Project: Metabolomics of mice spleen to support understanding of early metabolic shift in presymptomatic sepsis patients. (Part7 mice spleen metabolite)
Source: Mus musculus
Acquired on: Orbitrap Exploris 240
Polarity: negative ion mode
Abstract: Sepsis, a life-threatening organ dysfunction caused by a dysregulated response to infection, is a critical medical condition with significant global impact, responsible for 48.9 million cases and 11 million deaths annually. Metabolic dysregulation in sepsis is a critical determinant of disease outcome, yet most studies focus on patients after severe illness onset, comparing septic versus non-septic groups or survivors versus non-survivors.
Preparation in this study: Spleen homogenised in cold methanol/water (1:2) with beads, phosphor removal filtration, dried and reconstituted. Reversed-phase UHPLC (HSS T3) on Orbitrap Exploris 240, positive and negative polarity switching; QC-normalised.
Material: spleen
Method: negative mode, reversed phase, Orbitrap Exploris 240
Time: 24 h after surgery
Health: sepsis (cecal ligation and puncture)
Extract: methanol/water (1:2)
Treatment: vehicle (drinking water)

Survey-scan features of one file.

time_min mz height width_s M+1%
7.98 418.041 1.0e5 3 -
7.98 407.169 9.8e4 3 -
7.98 223.134 7.3e4 3 -
7.98 420.038 6.4e4 3 -
7.98 556.720 4.3e4 55 -
7.98 616.768 3.8e4 22 -
7.98 408.842 3.6e4 13 -
7.98 324.908 3.5e4 42 -
7.99 180.067 6.5e4 3 -
7.99 505.801 3.9e4 22 -
8.00 435.206 1.1e5 3 -
8.01 134.895 9.1e4 5 -
8.01 130.936 7.9e4 61 -
8.01 183.856 5.8e4 12 -
8.01 147.947 4.7e4 31 -
8.01 385.163 4.2e4 21 -
8.02 239.129 2.6e5 3 -
8.02 195.139 7.0e4 3 -
8.02 121.905 6.4e4 7 -
8.02 83.931 4.7e4 18 -
8.02 398.887 3.7e4 44 -
8.02 165.894 3.6e4 4 -
8.03 426.829 4.2e4 77 -
8.03 187.873 3.5e4 7 -
8.04 437.221 4.6e4 5 -
8.04 312.172 3.8e4 40 -
8.04 390.871 3.6e4 28 -
8.05 219.951 2.1e5 3 -
8.05 222.950 1.8e5 3 -
8.05 146.931 1.5e5 3 -
8.05 223.901 1.3e5 18 -
8.05 498.785 1.1e5 4 -
8.05 515.823 1.0e5 3 -
8.05 103.920 9.5e4 3 -
8.05 88.933 9.3e4 3 -
8.05 194.082 8.9e4 3 -
8.05 163.978 8.1e4 10 -
8.05 406.862 7.7e4 3 -
8.05 262.858 7.7e4 5 -
8.05 87.925 6.3e4 13 -
8.05 165.933 6.0e4 20 -
8.05 223.951 5.9e4 7 -
8.05 132.923 5.9e4 5 -
8.05 176.949 5.3e4 10 -
8.05 89.941 5.2e4 9 -
8.05 158.939 4.4e4 30 -
8.05 678.796 4.4e4 38 -
8.05 365.885 4.2e4 13 -
8.05 673.743 4.1e4 8 -
8.05 451.808 4.0e4 4 -
8.05 162.933 3.7e4 5 -
8.05 136.906 3.5e4 11 -
8.05 302.874 3.5e4 18 -
8.05 141.936 3.5e4 29 -
8.05 519.778 3.4e4 73 -
8.06 243.160 1.4e5 3 -
8.06 102.934 6.9e4 19 -
8.07 619.767 4.8e4 35 -
8.07 330.899 3.5e4 25 -
8.09 190.933 6.6e4 53 -
8.09 524.775 4.8e4 47 -
8.09 403.849 3.9e4 14 -
8.10 601.323 1.2e5 3 -
8.11 174.926 4.4e4 32 -
8.12 344.038 1.5e5 3 -
8.12 334.010 1.4e5 3 -
8.12 227.165 1.2e5 3 -
8.12 362.049 1.1e5 3 -
8.12 382.012 1.1e5 3 -
8.12 394.085 7.4e4 4 -
8.12 492.195 3.7e4 6 -
8.13 203.074 3.6e4 15 -
8.14 474.193 3.8e4 38 -
8.15 358.841 5.2e4 69 -
8.15 474.781 4.0e4 78 -
8.16 462.805 8.6e4 111 -
8.16 266.896 4.6e4 57 -
8.16 410.812 4.4e4 49 -
8.16 744.784 3.8e4 14 -
8.16 355.849 3.7e4 12 -
8.17 233.861 8.9e4 45 -
8.17 384.861 7.5e4 105 -
8.18 462.889 6.5e4 14 -
8.18 393.894 5.2e4 57 -
8.18 126.874 3.9e4 28 -
8.18 284.878 3.8e4 8 -
8.18 174.951 3.5e4 44 -
8.20 327.831 4.8e4 80 -
8.20 260.917 4.7e4 108 -
8.20 598.780 3.6e4 8 -
8.21 104.929 4.5e4 92 -
8.22 242.082 5.4e4 3 -
8.22 289.895 4.4e4 66 -
8.22 295.137 3.8e4 8 -
8.23 622.707 6.3e4 59 -
8.23 318.872 4.1e4 12 -
8.23 793.691 4.1e4 7 -
8.24 604.792 5.0e4 58 -
8.24 624.755 3.9e4 54 -
8.24 288.937 3.4e4 29 -
8.25 193.857 6.3e4 53 -
8.27 446.906 6.5e4 62 -
8.27 224.909 5.0e4 47 -
8.27 149.004 3.4e4 10 -
8.28 456.006 7.2e4 3 -
8.28 544.818 4.5e4 65 -
8.28 305.861 4.4e4 42 -
8.28 616.768 4.1e4 11 -
8.28 541.824 3.7e4 28 -
8.29 102.934 7.3e4 9 -
8.29 518.831 4.2e4 7 -
8.29 672.780 4.1e4 29 -
8.29 147.939 3.8e4 62 -
8.29 748.723 3.5e4 10 -
8.30 281.903 7.0e4 60 -
8.30 147.942 3.7e4 18 -
8.30 203.074 3.6e4 3 -
8.30 188.888 3.6e4 47 -
8.32 257.176 4.8e4 3 -
8.32 327.906 4.7e4 42 -
8.33 235.858 6.3e4 41 -
8.33 172.894 5.0e4 57 -
8.34 199.900 4.8e4 57 -
8.35 362.941 5.7e4 86 -
8.36 133.904 3.8e4 50 -
8.36 343.893 3.6e4 18 -
8.37 219.950 9.2e4 8 -
8.37 523.775 5.3e4 70 -
8.37 205.883 4.4e4 35 -
8.37 394.818 4.1e4 37 -
8.38 318.798 5.9e4 10 -
8.38 478.777 5.3e4 138 -
8.38 766.695 4.1e4 26 -
8.38 756.740 3.9e4 14 -
8.38 285.853 3.7e4 25 -
8.39 338.874 4.1e4 21 -
8.39 608.735 3.5e4 6 -
8.40 616.768 5.1e4 17 -
8.40 690.750 4.5e4 27 -
8.41 542.822 1.0e5 62 -
8.41 339.807 6.0e4 63 -
8.41 489.825 3.9e4 38 -
8.42 102.934 7.1e4 8 -
8.42 325.907 4.3e4 95 -
8.42 209.919 4.0e4 10 -
8.44 328.213 1.9e5 3 -
8.44 286.052 7.1e4 3 -
8.44 398.887 4.0e4 12 -
8.45 213.873 8.4e4 58 -
8.45 212.921 4.3e4 16 -
8.46 414.851 3.4e4 30 -
8.47 299.234 1.3e5 3 -
8.47 660.824 5.3e4 67 -
8.48 357.922 3.5e4 12 -
8.49 184.856 6.2e4 22 -
8.49 178.911 5.4e4 45 -
8.49 257.919 4.8e4 64 -
8.49 256.868 4.0e4 38 -
8.49 611.717 3.6e4 20 -
8.49 141.868 3.4e4 11 -
8.50 203.886 2.6e5 60 -
8.50 303.913 2.5e5 7 -
8.50 205.840 2.5e5 58 -
8.50 157.899 2.4e5 56 -
8.50 529.802 2.3e5 3 -
8.50 133.907 2.0e5 59 -
8.50 200.859 2.0e5 3 -
8.50 115.921 2.0e5 3 -
8.50 131.951 1.9e5 4 -
8.50 656.715 1.9e5 3 -
8.50 219.951 1.9e5 5 -
8.50 222.950 1.7e5 3 -
8.50 219.863 1.7e5 60 -
8.50 223.901 1.5e5 18 -
8.50 228.846 1.5e5 56 -
8.50 114.918 1.3e5 45 -
8.50 242.887 1.3e5 4 -
8.50 122.894 1.2e5 19 -
8.50 293.885 1.2e5 34 -
8.50 498.785 1.2e5 4 -
8.50 488.829 1.1e5 6 -
8.50 175.962 1.0e5 3 -
8.50 247.902 9.4e4 37 -
8.50 515.823 9.3e4 4 -
8.50 207.931 8.9e4 4 -
8.50 237.930 8.7e4 8 -
8.50 106.944 8.6e4 7 -
8.50 88.933 8.4e4 3 -
8.50 228.908 8.4e4 14 -
8.50 158.939 7.8e4 5 -
8.50 387.286 7.1e4 3 -
8.50 406.862 6.5e4 7 -
8.50 147.935 5.8e4 3 -
8.50 89.941 5.7e4 11 -
8.50 302.912 5.7e4 24 -
8.50 223.951 5.7e4 15 -
8.50 87.925 5.6e4 31 -
8.50 451.808 5.5e4 11 -
8.50 556.817 5.1e4 60 -
8.50 482.811 4.6e4 5 -
